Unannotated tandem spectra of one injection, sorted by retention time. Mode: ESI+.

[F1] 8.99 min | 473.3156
Major [over 30%]	116.102,172.195,286.215,471.325,471.573,473.322
Moderate [5 to 30%]	165.127,174.193,181.150,182.215,193.174,210.213,263.241,347.211,417.419,439.431,471.447,471.532

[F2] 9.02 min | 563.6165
Major [over 30%]	118.914,159.037,197.171,227.056,233.263,239.201,305.321,347.987,357.328,391.393,503.478,503.564,503.596,531.488,560.660,561.603,561.670,561.715

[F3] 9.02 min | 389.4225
Major [over 30%]	107.096,108.013,123.133,132.102,133.055,149.097,184.971,205.179,220.208,292.261,294.279,319.346,329.401,331.341,333.358,340.964,373.383,387.475

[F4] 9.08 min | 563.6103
Major [over 30%]	179.148,197.168,560.642,561.656,563.611
Moderate [5 to 30%]	151.142,180.127,198.171,215.187,227.051,257.220,391.377,451.435,452.433,520.826,532.598,545.757,561.693

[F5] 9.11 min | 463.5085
Major [over 30%]	235.234,461.480,463.509
Moderate [5 to 30%]	95.127,124.101,166.895,197.167,197.245,205.253,233.220,276.280,319.327,329.346,329.395,376.423,390.414,401.484,447.696

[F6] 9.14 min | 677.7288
Major [over 30%]	123.136,178.175,365.702,477.542,617.681,677.724
Moderate [5 to 30%]	159.034,227.066,292.288,403.469,467.748,478.533,493.549,494.164,561.708,564.859,675.824,676.026

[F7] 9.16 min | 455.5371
Major [over 30%]	95.128,109.145,123.094,123.166,135.101,135.139,151.143,153.122,175.184,187.110,203.198,209.168,261.189,323.332,365.312,377.294,387.354,452.685

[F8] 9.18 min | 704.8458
Major [over 30%]	117.142,135.136,157.006,159.038,176.110,227.053,247.204,265.222,311.130,347.338,360.175,477.528,510.721,511.710,528.735,529.738,545.696,701.874

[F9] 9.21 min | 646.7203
Major [over 30%]	644.700,646.718
Moderate [5 to 30%]	164.151,173.183,211.186,227.047,276.216,280.275,303.249,303.299,333.363,351.315,351.405,447.474,470.565,496.518,585.675,643.780

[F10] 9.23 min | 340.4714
Major [over 30%]	97.104,107.132,109.109,109.144,121.155,125.150,187.195,189.210,192.218,213.138,221.192,236.190,258.152,284.271,293.298,336.029

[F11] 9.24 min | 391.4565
Major [over 30%]	149.089
Moderate [5 to 30%]	107.129,121.084,125.076,135.137,148.901,150.094,168.180,184.966,201.105,223.219,251.180,264.294,289.273,317.310,335.300,389.426,391.453

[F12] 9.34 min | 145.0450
Major [over 30%]	103.874,103.999,105.898,122.018,124.018,132.015,134.019
Moderate [5 to 30%]	129.027

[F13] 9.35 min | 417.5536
Major [over 30%]	119.135,126.153,135.104,163.148,165.165,169.123,181.200,207.164,279.285,305.204,305.346,318.291,333.355,339.338,373.422,373.460,401.449,415.426

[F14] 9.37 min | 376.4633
Major [over 30%]	108.139,111.129,121.153,164.184,179.145,188.856,189.223,192.150,195.150,215.758,217.236,218.759,223.194,249.268,291.246,291.279,303.260,319.297

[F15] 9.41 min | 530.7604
Major [over 30%]	115.105,139.135,152.111,159.035,177.206,207.189,228.958,299.817,363.306,418.298,463.527,472.350,528.545,528.635,530.759
Moderate [5 to 30%]	158.078,181.160,359.405

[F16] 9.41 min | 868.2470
Major [over 30%]	530.759,531.765
Moderate [5 to 30%]	123.094,227.045,233.264,330.299,363.087,377.270,455.089,494.918,529.697,530.534,531.079,532.764,533.784,631.701,659.757,723.852

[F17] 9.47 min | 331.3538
Major [over 30%]	246.298,331.354
Moderate [5 to 30%]	105.113,184.200,189.105,193.164,195.181,197.205,229.094,257.896,266.953,273.286,317.333

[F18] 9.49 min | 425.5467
Major [over 30%]	89.087,105.109,109.146,121.158,125.080,154.057,177.158,221.253,227.044,231.265,267.278,282.996,289.265,293.233,307.308,310.344,363.325,404.499

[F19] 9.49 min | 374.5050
Major [over 30%]	150.155
Moderate [5 to 30%]	105.101,107.127,109.112,132.139,133.142,151.159,152.131,159.032,165.097,167.182,221.182,234.226,249.296,275.267,277.296,307.193,330.349

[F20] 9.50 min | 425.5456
Major [over 30%]	92.909,99.015,137.117,139.106,141.158,149.120,153.122,173.164,180.183,215.950,235.269,263.252,265.251,266.748,278.264,347.409,366.393,369.402

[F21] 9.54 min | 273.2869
Major [over 30%]	91.093,109.144,113.145,121.153,123.131,132.143,177.224,185.195,185.217,200.159,211.217,212.945,229.244,254.271,257.142

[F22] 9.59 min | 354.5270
Major [over 30%]	121.153,145.169,161.163,179.182,207.218,208.257,213.128,214.155,217.210,219.186,221.209,251.286,252.237,287.276,309.237,352.252
Moderate [5 to 30%]	107.139,193.250

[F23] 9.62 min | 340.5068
Major [over 30%]	96.127,116.153,125.158,128.169,135.053,137.112,161.077,167.179,174.160,179.179,189.203,196.151,203.180,213.136,229.276,281.219,283.275,338.328

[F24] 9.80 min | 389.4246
Major [over 30%]	389.421
Moderate [5 to 30%]	149.085,159.186,167.105,169.125,187.224,189.063,240.170,257.238,264.309,283.277,304.922,305.298,329.315,331.325,349.355,371.409,387.407

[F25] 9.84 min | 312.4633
Major [over 30%]	102.129,107.132,116.157,121.110,144.135,149.197,151.053,175.105,181.160,185.206,201.166,226.213,236.191,266.289
Moderate [5 to 30%]	288.111

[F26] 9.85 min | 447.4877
Major [over 30%]	95.092,123.092,126.080,151.099,165.157,179.061,189.060,195.181,245.049,259.249,295.236,305.305,313.239,329.344,373.397,400.484,445.470,445.515

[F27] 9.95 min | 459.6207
Major [over 30%]	107.134,125.079,176.223,179.193,193.183,215.184,252.993,256.319,305.285,322.010,363.429,384.361,399.699,400.488,415.504,417.417,443.543,457.548

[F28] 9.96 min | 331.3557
Major [over 30%]	331.361
Moderate [5 to 30%]	95.129,120.141,121.025,163.134,181.912,182.861,199.087,212.170,218.258,226.258,228.239,229.217,266.309,275.301,303.337,329.345
Minor [up to 5%]	76.052

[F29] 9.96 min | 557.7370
Major [over 30%]	123.103,227.057,335.296,347.384,360.365,415.439,511.555,535.136,555.639,555.680,555.726
Moderate [5 to 30%]	117.154,217.021,329.324,379.456,473.682,555.626,556.138

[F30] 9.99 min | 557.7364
Major [over 30%]	133.056,153.165,159.035,167.212,217.024,227.061,307.316,371.311,431.925,441.534,461.459,472.513,491.566,539.654,554.651,555.549,555.630,555.667

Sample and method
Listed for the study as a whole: Acropora, Porites
Instrument: maXis
Preparation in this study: Tissue discs extracted in 70% methanol/30% water; Bruker maXis qTOF, water-acetonitrile gradient with 0.1% formic acid, 0.5 ml/min, positive mode data-dependent MS/MS.
Study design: Coral holobionts on remote reef islands were sampled along transects across the interface with competing algae or other corals. Samples A to E run from coral, through the interaction zone, into the competitor. The study tests how self versus non-self interactions change the coral metabolome.
This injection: setting: Vostok island; material: coral or algae tissue disc; transect sample: D; method: maXis qTOF positive mode; extract: 70% methanol
Dataset: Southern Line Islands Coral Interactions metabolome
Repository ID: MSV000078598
